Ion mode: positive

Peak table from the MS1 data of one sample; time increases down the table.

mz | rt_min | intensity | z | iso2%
1532.328 | 5.29 | 3.1e1 | - | -
1017.266 | 5.29 | 2.6e1 | - | -
1018.251 | 5.29 | 1.3e1 | - | -
1530.310 | 5.30 | 4.8e1 | - | -
525.139 | 5.30 | 4.7e1 | - | -
541.133 | 5.30 | 1.8e1 | - | -
522.265 | 5.31 | 4.4e1 | - | -
469.057 | 5.31 | 3.1e1 | - | -
1009.186 | 5.32 | 2.7e1 | - | -
509.132 | 5.32 | 2.5e1 | - | -
759.224 | 5.32 | 1.7e1 | - | -
130.969 | 5.34 | 4.4e1 | - | -
301.074 | 5.34 | 2.8e1 | - | -
799.175 | 5.34 | 2.4e1 | - | -
209.087 | 5.34 | 1.7e1 | - | -
191.150 | 5.34 | 6.2e1 | - | -
209.158 | 5.34 | 2.3e1 | - | -
771.220 | 5.34 | 2.2e1 | - | -
195.141 | 5.35 | 5.2e1 | - | -
816.207 | 5.35 | 2.5e1 | - | -
159.117 | 5.35 | 2.0e1 | - | -
177.128 | 5.35 | 1.6e1 | - | -
815.219 | 5.36 | 6.2e1 | - | -
266.067 | 5.36 | 2.9e1 | - | -
149.137 | 5.36 | 2.7e1 | - | -
801.234 | 5.36 | 1.9e1 | - | -
817.260 | 5.38 | 1.3e1 | - | -
158.006 | 5.38 | 1.1e1 | - | -
159.966 | 5.39 | 1.2e1 | - | -
835.273 | 5.39 | 6.1e1 | - | -
111.021 | 5.41 | 5.6e1 | - | -
520.239 | 5.41 | 4.2e1 | - | -
115.970 | 5.42 | 1.7e1 | - | -
684.197 | 5.44 | 3.4e1 | - | -
171.997 | 5.44 | 1.3e1 | - | -
130.968 | 5.45 | 5.3e1 | - | -
155.001 | 5.45 | 1.5e1 | - | -
112.017 | 5.46 | 2.5e1 | - | -
685.192 | 5.48 | 3.2e1 | - | -
186.962 | 5.48 | 3.0e1 | - | -
111.984 | 5.48 | 2.1e1 | - | -
509.161 | 5.50 | 2.3e1 | - | -
744.232 | 5.50 | 5.9e1 | - | -
830.230 | 5.50 | 2.1e1 | - | -
179.074 | 5.50 | 1.3e1 | - | -
746.212 | 5.51 | 4.6e1 | - | -
773.252 | 5.52 | 4.9e1 | - | -
102.094 | 5.52 | 2.2e1 | - | -
112.020 | 5.52 | 2.1e1 | - | -
177.059 | 5.52 | 1.7e1 | - | -
671.197 | 5.53 | 3.9e1 | - | -
759.214 | 5.54 | 4.6e1 | - | -
790.171 | 5.54 | 2.3e1 | - | -
718.220 | 5.55 | 1.6e1 | - | -
169.976 | 5.56 | 1.3e1 | - | -
835.274 | 5.56 | 5.1e1 | - | -
433.250 | 5.57 | 5.4e1 | - | -
285.177 | 5.57 | 2.9e1 | - | -
666.230 | 5.57 | 2.7e1 | - | -
595.306 | 5.58 | 5.3e1 | - | -
271.198 | 5.58 | 3.6e1 | - | -
596.287 | 5.59 | 1.5e1 | - | -
796.313 | 5.61 | 1.5e1 | - | -
969.351 | 5.61 | 1.2e1 | - | -
497.200 | 5.61 | 4.5e1 | - | -
491.125 | 5.63 | 1.7e1 | - | -
130.970 | 5.66 | 5.8e1 | - | -
177.055 | 5.66 | 1.5e1 | - | -
766.299 | 5.67 | 2.3e1 | - | -
115.968 | 5.67 | 1.9e1 | - | -
769.225 | 5.67 | 1.7e1 | - | -
419.174 | 5.67 | 1.6e1 | - | -
387.157 | 5.67 | 1.2e1 | - | -
209.083 | 5.68 | 2.3e1 | - | -
860.193 | 5.68 | 1.2e1 | - | -
110.019 | 5.69 | 2.1e1 | - | -
739.203 | 5.70 | 4.1e1 | - | -
155.002 | 5.71 | 1.9e1 | - | -
774.273 | 5.72 | 2.5e1 | 1 | -
117.939 | 5.72 | 1.5e1 | - | -
113.966 | 5.72 | 6.4e1 | - | -
285.178 | 5.72 | 3.3e1 | - | -
111.019 | 5.73 | 5.5e1 | - | -
130.968 | 5.73 | 4.8e1 | - | -
186.963 | 5.73 | 3.6e1 | - | -
171.998 | 5.73 | 1.2e1 | - | -
100.511 | 5.74 | 1.3e1 | - | -
115.975 | 5.78 | 1.3e1 | - | -
330.079 | 5.78 | 3.3e1 | - | -
595.305 | 5.78 | 2.0e1 | - | -
158.008 | 5.78 | 1.2e1 | - | -
128.954 | 5.80 | 5.5e1 | - | -
271.190 | 5.81 | 3.3e1 | - | -
659.168 | 5.81 | 2.1e1 | - | -
1211.379 | 5.81 | 1.6e1 | - | -
154.995 | 5.82 | 1.8e1 | - | -
113.967 | 5.84 | 6.9e1 | - | -
227.031 | 5.86 | 3.3e1 | - | -
111.018 | 5.87 | 4.9e1 | - | -
169.994 | 5.88 | 1.3e1 | - | -
775.218 | 5.89 | 5.0e1 | - | -
233.990 | 5.89 | 2.9e1 | - | -
237.960 | 5.90 | 6.7e1 | - | -
139.041 | 5.90 | 6.7e1 | - | -
121.030 | 5.90 | 3.6e1 | - | -
250.993 | 5.90 | 1.5e1 | - | -
515.261 | 5.91 | 5.1e1 | - | -
1472.068 | 5.92 | 1.6e1 | - | -
1286.420 | 5.92 | 1.2e1 | - | -
207.074 | 5.93 | 1.3e1 | - | -
689.216 | 5.94 | 4.7e1 | - | -
358.146 | 5.94 | 4.4e1 | - | -
341.143 | 5.94 | 3.7e1 | - | -
111.984 | 5.94 | 2.2e1 | - | -
159.972 | 5.94 | 1.3e1 | - | -
359.139 | 5.95 | 1.3e1 | - | -
154.998 | 5.96 | 2.2e1 | - | -
182.985 | 5.96 | 1.3e1 | - | -
282.060 | 6.00 | 4.0e1 | - | -
145.928 | 6.00 | 1.2e1 | - | -
186.961 | 6.02 | 3.4e1 | - | -
719.222 | 6.02 | 2.9e1 | - | -
130.970 | 6.03 | 5.4e1 | - | -
100.513 | 6.03 | 1.2e1 | - | -
469.121 | 6.04 | 6.0e1 | - | -
599.129 | 6.05 | 2.9e1 | - | -
353.099 | 6.05 | 3.1e1 | - | -
115.967 | 6.05 | 1.9e1 | - | -
557.178 | 6.06 | 2.9e1 | - | -
112.017 | 6.06 | 2.5e1 | - | -
497.157 | 6.06 | 1.7e1 | - | -
720.218 | 6.06 | 1.6e1 | - | -
823.357 | 6.06 | 1.3e1 | - | -
787.283 | 6.08 | 1.4e1 | - | -
527.161 | 6.09 | 4.4e1 | - | -
145.933 | 6.09 | 1.5e1 | - | -
112.959 | 6.09 | 1.5e1 | - | -
528.155 | 6.10 | 1.6e1 | - | -
1209.472 | 6.10 | 1.4e1 | - | -
332.094 | 6.11 | 1.2e1 | - | -
207.069 | 6.11 | 3.1e1 | - | -
169.976 | 6.11 | 1.3e1 | - | -
393.082 | 6.12 | 3.2e1 | - | -
211.136 | 6.13 | 1.8e1 | - | -
112.964 | 6.15 | 1.2e1 | - | -
669.187 | 6.16 | 1.5e1 | - | -
128.953 | 6.17 | 5.4e1 | - | -
100.509 | 6.17 | 1.7e1 | - | -
114.969 | 6.20 | 1.2e1 | - | -
186.961 | 6.21 | 3.6e1 | - | -
102.095 | 6.22 | 2.4e1 | - | -
442.269 | 6.22 | 1.6e1 | - | -
128.956 | 6.22 | 4.3e1 | - | -
824.327 | 6.22 | 2.4e1 | - | -
660.203 | 6.22 | 2.2e1 | - | -
177.058 | 6.22 | 1.8e1 | - | -
558.189 | 6.23 | 4.5e1 | - | -
643.174 | 6.24 | 2.7e1 | - | -
112.959 | 6.24 | 1.5e1 | - | -
159.969 | 6.27 | 1.3e1 | - | -
509.149 | 6.27 | 5.6e1 | 1 | -
287.062 | 6.28 | 4.4e1 | - | -
110.020 | 6.28 | 2.3e1 | - | -
158.009 | 6.28 | 1.3e1 | - | -
331.087 | 6.29 | 6.6e1 | - | -
115.966 | 6.30 | 1.7e1 | - | -
161.134 | 6.31 | 4.3e1 | - | -
197.159 | 6.31 | 3.7e1 | - | -
145.940 | 6.32 | 1.5e1 | - | -
399.206 | 6.33 | 4.8e1 | - | -
143.963 | 6.33 | 1.4e1 | - | -
111.988 | 6.34 | 2.1e1 | - | -
269.088 | 6.34 | 1.2e1 | - | -
130.015 | 6.34 | 1.1e1 | - | -
159.965 | 6.36 | 1.2e1 | - | -
113.968 | 6.37 | 6.3e1 | - | -
102.092 | 6.37 | 2.5e1 | - | -
817.212 | 6.38 | 4.2e1 | - | -
810.289 | 6.39 | 6.7e1 | - | -
743.225 | 6.39 | 2.4e1 | - | -
745.214 | 6.39 | 1.7e1 | - | -
727.218 | 6.39 | 1.2e1 | - | -
764.239 | 6.40 | 5.8e1 | - | -
177.057 | 6.40 | 3.9e1 | - | -
177.061 | 6.41 | 6.0e1 | - | -
779.258 | 6.41 | 4.2e1 | - | -
808.219 | 6.42 | 2.1e1 | - | -
881.173 | 6.42 | 1.4e1 | - | -
141.960 | 6.43 | 6.2e1 | - | -
130.969 | 6.43 | 5.9e1 | - | -
555.155 | 6.43 | 1.5e1 | - | -
186.963 | 6.44 | 4.2e1 | - | -
128.954 | 6.44 | 6.2e1 | - | -
112.017 | 6.44 | 3.3e1 | - | -
145.935 | 6.46 | 1.3e1 | - | -
405.131 | 6.47 | 3.4e1 | - | -
159.968 | 6.47 | 1.5e1 | - | -
114.973 | 6.49 | 1.1e1 | - | -
111.988 | 6.50 | 2.8e1 | - | -
158.005 | 6.52 | 1.7e1 | - | -
112.020 | 6.53 | 2.8e1 | - | -
893.837 | 6.53 | 1.4e1 | - | -
699.209 | 6.55 | 3.1e1 | - | -
241.889 | 6.55 | 1.4e1 | - | -
156.977 | 6.56 | 1.2e1 | - | -
130.971 | 6.57 | 5.9e1 | - | -
141.962 | 6.61 | 7.0e1 | - | -
102.091 | 6.65 | 1.9e1 | - | -
112.018 | 6.66 | 3.7e1 | - | -
115.965 | 6.66 | 1.8e1 | - | -
112.965 | 6.68 | 1.9e1 | - | -
100.511 | 6.68 | 1.8e1 | - | -
139.989 | 6.68 | 1.6e1 | - | -
155.004 | 6.70 | 2.6e1 | - | -
111.523 | 6.70 | 1.3e1 | - | -
111.984 | 6.71 | 2.4e1 | - | -
154.998 | 6.71 | 2.1e1 | - | -
185.993 | 6.77 | 1.2e1 | - | -
201.013 | 6.77 | 1.2e1 | - | -
182.993 | 6.79 | 1.5e1 | - | -
285.181 | 6.80 | 2.9e1 | - | -
186.961 | 6.82 | 4.3e1 | - | -
169.979 | 6.83 | 2.0e1 | - | -
112.016 | 6.84 | 3.9e1 | - | -
878.278 | 6.84 | 1.3e1 | - | -
171.994 | 6.85 | 1.5e1 | - | -
111.983 | 6.89 | 2.8e1 | - | -
111.985 | 6.90 | 2.6e1 | - | -
158.003 | 6.90 | 1.5e1 | - | -
154.998 | 6.93 | 2.3e1 | - | -
201.011 | 6.93 | 1.5e1 | - | -
184.985 | 6.93 | 1.3e1 | - | -
186.963 | 6.95 | 4.4e1 | - | -
285.173 | 6.95 | 2.6e1 | - | -
186.959 | 6.98 | 4.3e1 | - | -
130.969 | 6.99 | 6.4e1 | - | -
111.987 | 6.99 | 3.0e1 | - | -
497.151 | 7.00 | 6.6e1 | - | -
100.510 | 7.00 | 1.8e1 | - | -
158.008 | 7.01 | 1.2e1 | - | -
631.156 | 7.02 | 2.4e1 | - | -
182.989 | 7.02 | 1.6e1 | - | -
114.973 | 7.02 | 1.5e1 | - | -
498.159 | 7.03 | 2.4e1 | - | -
479.145 | 7.04 | 1.7e1 | - | -
159.967 | 7.04 | 1.4e1 | - | -
182.982 | 7.06 | 2.1e1 | - | -
714.072 | 7.07 | 5.6e1 | - | -
330.075 | 7.07 | 3.4e1 | - | -
128.956 | 7.08 | 5.4e1 | - | -
115.967 | 7.09 | 2.1e1 | - | -
112.959 | 7.09 | 1.9e1 | - | -
139.992 | 7.09 | 1.6e1 | - | -
158.008 | 7.09 | 1.3e1 | - | -
505.355 | 7.14 | 6.9e1 | - | -
301.077 | 7.14 | 5.6e1 | - | -
708.378 | 7.14 | 5.2e1 | 1 | -
267.070 | 7.14 | 4.5e1 | - | -
679.451 | 7.15 | 6.1e1 | - | -
346.261 | 7.15 | 4.7e1 | - | -
159.117 | 7.15 | 4.6e1 | - | -
603.428 | 7.15 | 3.7e1 | - | -
692.365 | 7.15 | 3.1e1 | - | -
1091.513 | 7.15 | 2.7e1 | 1 | -
133.104 | 7.15 | 2.6e1 | - | -
361.284 | 7.15 | 1.6e1 | - | -
150.142 | 7.15 | 1.4e1 | - | -
681.429 | 7.15 | 5.8e1 | - | -
235.179 | 7.15 | 4.9e1 | - | -
387.154 | 7.15 | 3.4e1 | - | -
1096.527 | 7.15 | 1.6e1 | - | -
1095.538 | 7.15 | 1.1e1 | - | -
374.293 | 7.16 | 5.7e1 | - | -
367.193 | 7.16 | 5.3e1 | - | -
213.152 | 7.16 | 5.3e1 | - | -
177.129 | 7.16 | 5.3e1 | - | -
384.169 | 7.16 | 3.2e1 | - | -
171.107 | 7.16 | 2.9e1 | - | -
121.100 | 7.16 | 1.4e1 | - | -
196.148 | 7.17 | 3.8e1 | - | -
424.162 | 7.18 | 1.8e1 | - | -
475.344 | 7.18 | 1.7e1 | - | -
308.092 | 7.18 | 1.6e1 | - | -
557.177 | 7.20 | 4.9e1 | - | -
155.007 | 7.20 | 1.7e1 | - | -
155.000 | 7.21 | 1.9e1 | - | -
558.167 | 7.21 | 1.4e1 | - | -
169.983 | 7.21 | 1.4e1 | - | -
156.971 | 7.22 | 1.6e1 | - | -
145.940 | 7.22 | 1.4e1 | - | -
186.963 | 7.23 | 3.9e1 | - | -
616.299 | 7.23 | 2.0e1 | - | -
102.093 | 7.24 | 1.8e1 | - | -
137.133 | 7.24 | 1.3e1 | - | -
182.986 | 7.25 | 2.0e1 | - | -
130.970 | 7.26 | 6.3e1 | - | -
186.961 | 7.31 | 4.7e1 | - | -
110.020 | 7.33 | 3.1e1 | - | -
128.953 | 7.34 | 5.2e1 | - | -
114.974 | 7.36 | 1.4e1 | - | -
169.982 | 7.37 | 2.3e1 | - | -
226.183 | 7.37 | 1.4e1 | - | -
102.090 | 7.37 | 1.4e1 | - | -
100.511 | 7.41 | 2.3e1 | - | -
128.956 | 7.42 | 6.7e1 | - | -
111.988 | 7.42 | 2.9e1 | - | -
102.093 | 7.42 | 1.9e1 | - | -
112.018 | 7.42 | 4.5e1 | - | -
241.891 | 7.42 | 1.5e1 | - | -
130.015 | 7.43 | 1.2e1 | - | -
111.984 | 7.46 | 3.0e1 | - | -
115.965 | 7.46 | 2.1e1 | - | -
145.932 | 7.46 | 1.3e1 | - | -
130.969 | 7.48 | 6.8e1 | - | -
111.523 | 7.48 | 1.3e1 | - | -
128.953 | 7.49 | 5.9e1 | - | -
182.980 | 7.49 | 1.8e1 | - | -
147.120 | 7.51 | 5.7e1 | - | -
285.071 | 7.51 | 2.9e1 | - | -
171.995 | 7.51 | 1.8e1 | - | -
112.963 | 7.52 | 1.8e1 | - | -
143.963 | 7.52 | 1.2e1 | - | -
186.959 | 7.53 | 4.9e1 | - | -
139.994 | 7.53 | 1.5e1 | - | -
169.983 | 7.53 | 1.7e1 | - | -
612.304 | 7.55 | 6.9e1 | - | -
367.167 | 7.55 | 3.5e1 | - | -
253.079 | 7.55 | 2.2e1 | - | -
214.157 | 7.55 | 1.7e1 | - | -
683.474 | 7.56 | 5.7e1 | - | -
135.120 | 7.56 | 3.8e1 | - | -
1097.564 | 7.56 | 2.8e1 | - | -
696.397 | 7.56 | 2.7e1 | - | -
615.305 | 7.56 | 2.3e1 | - | -
557.173 | 7.56 | 1.3e1 | - | -
607.470 | 7.57 | 3.7e1 | - | -
177.130 | 7.58 | 6.8e1 | - | -
159.118 | 7.58 | 6.6e1 | - | -
267.074 | 7.58 | 5.0e1 | - | -
712.416 | 7.58 | 3.9e1 | - | -
1097.583 | 7.58 | 3.4e1 | 1 | -
596.312 | 7.58 | 3.0e1 | - | -
386.173 | 7.58 | 2.9e1 | - | -
182.980 | 7.58 | 2.3e1 | - | -
599.176 | 7.58 | 1.9e1 | - | -
100.511 | 7.58 | 1.6e1 | - | -
251.072 | 7.58 | 1.2e1 | - | -
489.362 | 7.59 | 4.2e1 | - | -
384.178 | 7.59 | 1.9e1 | - | -
768.330 | 7.59 | 1.6e1 | - | -
885.239 | 7.59 | 1.2e1 | - | -
107.089 | 7.59 | 1.2e1 | - | -
1098.562 | 7.59 | 4.1e1 | - | -
426.184 | 7.59 | 2.4e1 | - | -
779.334 | 7.59 | 1.2e1 | - | -
685.453 | 7.60 | 4.7e1 | - | -
308.094 | 7.60 | 2.8e1 | - | -
355.237 | 7.60 | 1.7e1 | - | -
389.169 | 7.61 | 4.8e1 | - | -
1100.559 | 7.61 | 2.1e1 | - | -
139.990 | 7.61 | 1.7e1 | - | -
377.313 | 7.62 | 1.9e1 | - | -
613.307 | 7.63 | 1.7e1 | - | -
313.245 | 7.63 | 1.6e1 | - | -
597.317 | 7.64 | 1.3e1 | - | -
115.963 | 7.64 | 1.3e1 | - | -
107.088 | 7.65 | 1.9e1 | - | -
121.103 | 7.66 | 4.2e1 | - | -
280.095 | 7.66 | 2.5e1 | - | -
109.105 | 7.66 | 1.6e1 | - | -
133.104 | 7.67 | 6.5e1 | - | -
480.239 | 7.67 | 5.9e1 | - | -
273.088 | 7.67 | 5.2e1 | - | -
277.092 | 7.67 | 1.4e1 | - | -
123.077 | 7.67 | 1.4e1 | - | -
487.250 | 7.68 | 6.5e1 | - | -
119.088 | 7.68 | 6.4e1 | 1 | -
749.306 | 7.68 | 5.0e1 | - | -
268.087 | 7.68 | 4.5e1 | - | -
198.160 | 7.68 | 3.3e1 | - | -
135.120 | 7.69 | 5.5e1 | - | -
750.313 | 7.69 | 4.2e1 | 1 | 75
105.071 | 7.69 | 3.1e1 | - | -
215.164 | 7.69 | 2.2e1 | - | -
484.253 | 7.70 | 6.9e1 | - | -
237.148 | 7.70 | 3.9e1 | - | -
488.248 | 7.70 | 1.8e1 | - | -
761.317 | 7.70 | 2.4e1 | - | -
536.158 | 7.70 | 2.3e1 | - | -
453.280 | 7.71 | 5.8e1 | - | -
239.070 | 7.72 | 3.3e1 | - | -
141.092 | 7.72 | 1.3e1 | - | -
100.508 | 7.73 | 1.9e1 | - | -
102.092 | 7.73 | 1.3e1 | - | -
139.995 | 7.75 | 1.5e1 | - | -
159.964 | 7.76 | 1.3e1 | - | -
112.018 | 7.78 | 3.6e1 | - | -
114.976 | 7.79 | 1.6e1 | - | -
111.983 | 7.80 | 2.5e1 | - | -
102.095 | 7.80 | 1.7e1 | - | -
